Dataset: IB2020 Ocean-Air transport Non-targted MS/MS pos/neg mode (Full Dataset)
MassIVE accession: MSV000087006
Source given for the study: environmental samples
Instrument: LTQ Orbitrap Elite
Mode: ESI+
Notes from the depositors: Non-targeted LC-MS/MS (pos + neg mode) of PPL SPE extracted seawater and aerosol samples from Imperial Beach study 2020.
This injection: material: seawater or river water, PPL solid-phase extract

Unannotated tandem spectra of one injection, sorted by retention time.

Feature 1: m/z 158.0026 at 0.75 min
125.002:10000;106.991:3108;97.007:1307;158.002:990;148.018:482;130.007:481;152.997:165;78.996:141;143.012:128;120.022:105

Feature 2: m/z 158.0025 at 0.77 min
125.002:10000;106.991:3164;97.007:1438;158.002:1057;148.018:482;130.007:453;78.996:159;152.997:155

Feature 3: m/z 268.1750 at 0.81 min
136.061:10000;206.067:238;164.055:157;140.106:155

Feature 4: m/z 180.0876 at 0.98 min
180.088:10000;174.984:369;162.090:202;120.081:51

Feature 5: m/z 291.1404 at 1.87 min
291.140:10000;273.159:1063

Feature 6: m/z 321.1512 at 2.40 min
321.150:10000;303.140:7480;289.117:408;159.027:196;275.137:76

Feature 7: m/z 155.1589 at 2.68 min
155.158:10000;121.097:7197;92.060:2715;91.054:1517;93.066:150

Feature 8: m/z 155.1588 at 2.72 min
155.158:10000;121.097:7412;92.060:2693;91.054:1669;137.060:125;131.974:121;109.064:110;95.048:103;93.066:101;113.963:86

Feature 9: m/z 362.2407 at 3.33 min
362.240:10000;305.156:83

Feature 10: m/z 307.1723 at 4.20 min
185.136:10000;307.172:8638;186.139:573;85.083:147;153.110:141;275.146:140;105.033:132

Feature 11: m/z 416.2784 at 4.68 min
416.283:10000;398.267:5044;274.215:1963;190.158:908;380.258:570;398.161:484;133.085:413;89.059:306;164.142:295;370.167:285;177.150:254;398.195:220;220.133:216;184.072:208;352.155:208;138.127:207;117.054:205;178.158:204;238.161:196;251.145:190;356.188:176;137.119:168;380.151:166;135.080:163;145.100:159;354.170:156;267.171:148;335.147:147

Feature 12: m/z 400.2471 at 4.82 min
400.246:10000;215.166:1050;214.158:171;270.220:143;216.170:115

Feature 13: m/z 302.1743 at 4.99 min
302.175:10000;135.080:7962;267.137:1981;74.059:698;241.121:303;255.137:265;168.101:251;284.130:218;284.167:154;222.981:130;220.983:107;56.050:98;259.144:98;256.136:94;284.092:88;133.064:81

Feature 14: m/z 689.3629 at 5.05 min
689.361:10000;190.122:2153;248.127:1935;615.361:1898;220.132:961;616.356:263;307.162:212;191.127:149;249.128:119;609.492:113;562.593:109;203.253:91;598.795:91;91.956:84;151.075:83;282.180:78;471.911:74;128.064:73;445.319:73;386.410:71;206.943:71;161.095:69;85.913:68;68.908:64

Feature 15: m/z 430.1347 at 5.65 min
206.066:10000;81.033:3048;412.211:1545;152.057:839;412.174:682;394.351:584;384.183:578;324.160:574;240.216:517;332.193:512;370.169:511;109.101:510;137.096:497;123.080:494;366.174:488;50.001:334;57.036:322;63.967:316;95.085:315;205.122:313;111.043:311;56.918:306;184.800:304;156.179:299;159.081:296;100.922:268;69.980:263;69.068:258

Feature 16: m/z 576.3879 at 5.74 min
166.122:10000;558.360:6649;540.354:1184;544.321:646;396.194:300;184.072:282;104.106:281;540.239:198;433.045:158;343.132:152;340.780:145;444.794:145;477.331:140;309.177:138;155.116:138;266.867:136;277.813:135;167.805:134;122.844:133;118.110:133;164.991:131;117.053:129;524.260:128;146.144:127;545.008:127;551.495:124;173.069:124;63.003:121

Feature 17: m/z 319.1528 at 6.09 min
319.150:10000;301.141:2837;255.137:1572;273.147:1549;259.132:1385;301.177:1371;241.121:947;283.131:814;273.185:670;231.136:649;259.168:636;213.126:602;283.169:586;245.151:569;227.142:519;255.172:463;217.121:448;257.152:448;277.140:443;149.095:433;199.111:432;185.132:405;219.101:368;157.099:359;107.085:353;241.156:346;245.080:343;203.105:342

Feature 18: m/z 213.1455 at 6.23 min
213.145:10000;185.095:106;185.132:101;171.116:87;157.100:74

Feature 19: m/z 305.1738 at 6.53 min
287.163:10000;247.131:2539;245.152:2107;277.179:2098;259.168:2056;151.075:1509;263.163:1490;269.153:1025;173.095:1006;153.090:881;201.126:846;241.156:840;287.129:826;205.121:811;227.142:749;203.105:746;135.079:662;259.130:656;231.100:622;245.117:576;229.121:570;189.091:560;163.074:555;287.198:551;207.137:532;217.158:510;227.105:503;217.121:503

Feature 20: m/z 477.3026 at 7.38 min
459.237:10000;131.118:8577;271.073:8405;135.080:8273;121.065:8141;119.085:7780;441.183:6942;133.101:6833;107.085:6810;157.101:6437;161.095:6254;123.117:6110;197.133:6070;145.101:6059;163.112:6047;201.090:6041;213.127:6041;135.117:6001;114.091:5892;121.101:5841;189.126:5628;227.107:5218;401.350:5161;99.080:5135;253.159:4997;259.170:4983;159.117:4980;99.044:4220

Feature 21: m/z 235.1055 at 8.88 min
235.105:10000;151.038:5151;111.053:2017;152.042:287

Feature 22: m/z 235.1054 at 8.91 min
235.105:10000;151.038:4729;111.053:1683;152.041:166

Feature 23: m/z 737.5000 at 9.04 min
737.500:10000;737.613:341;737.662:331

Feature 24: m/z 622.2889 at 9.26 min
524.310:10000;622.286:3638;506.300:2068;604.278:1148;488.289:759;432.264:537;586.266:507;156.101:376;496.260:252;530.240:237;550.291:213;578.396:210;184.072:190;414.255:166;450.276:158;518.380:144;512.230:124;470.322:110;452.315:104

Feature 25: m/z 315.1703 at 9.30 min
315.170:10000;170.085:6616;154.108:3547;186.164:361;171.089:219;153.102:206;181.086:194;114.961:184;115.967:156;116.973:153;283.113:149;155.111:126;251.057:81;216.156:72

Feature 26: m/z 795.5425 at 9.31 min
795.540:10000

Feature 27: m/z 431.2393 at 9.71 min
431.234:10000;196.169:1060;109.100:1045;413.307:1022;95.085:790;395.294:773;149.132:690;375.175:678;107.085:676;159.117:627;395.219:627;413.265:619;175.112:603;145.101:587;163.111:581;271.205:581;133.101:540;151.075:520;147.117:501;189.128:471;209.133:470;81.070:456;213.196:455;213.164:447;149.096:444;245.190:424;161.132:421;161.096:415

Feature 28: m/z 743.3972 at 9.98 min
743.394:10000;433.217:226;687.331:190;333.167:99;688.327:98;663.451:79;643.308:58;434.223:57

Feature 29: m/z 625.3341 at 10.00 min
625.329:10000;333.166:4404;569.268:3630;373.124:3513;275.088:932;331.151:764;349.158:665;317.170:637;315.154:630;429.184:598;513.200:561;335.178:431;347.147:224;259.168:217;84.936:217;219.172:213;59.887:207;239.869:203;529.223:201;618.965:197;152.843:197;152.057:194;71.085:192;571.319:188;134.007:187;51.923:186;157.100:182;58.919:181

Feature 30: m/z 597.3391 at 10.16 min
597.338:10000;553.278:5962;287.161:4844;554.281:2162;288.164:733;509.288:617;503.242:517;535.267:457;333.165:398;541.271:392;579.258:388;466.233:280;536.269:238;265.179:237;510.291:236;540.263:200;504.247:193;477.260:174;580.259:165;542.274:108;305.173:103;289.177:101;259.170:93;524.235:82;478.262:76;467.237:74;334.171:69;303.156:61
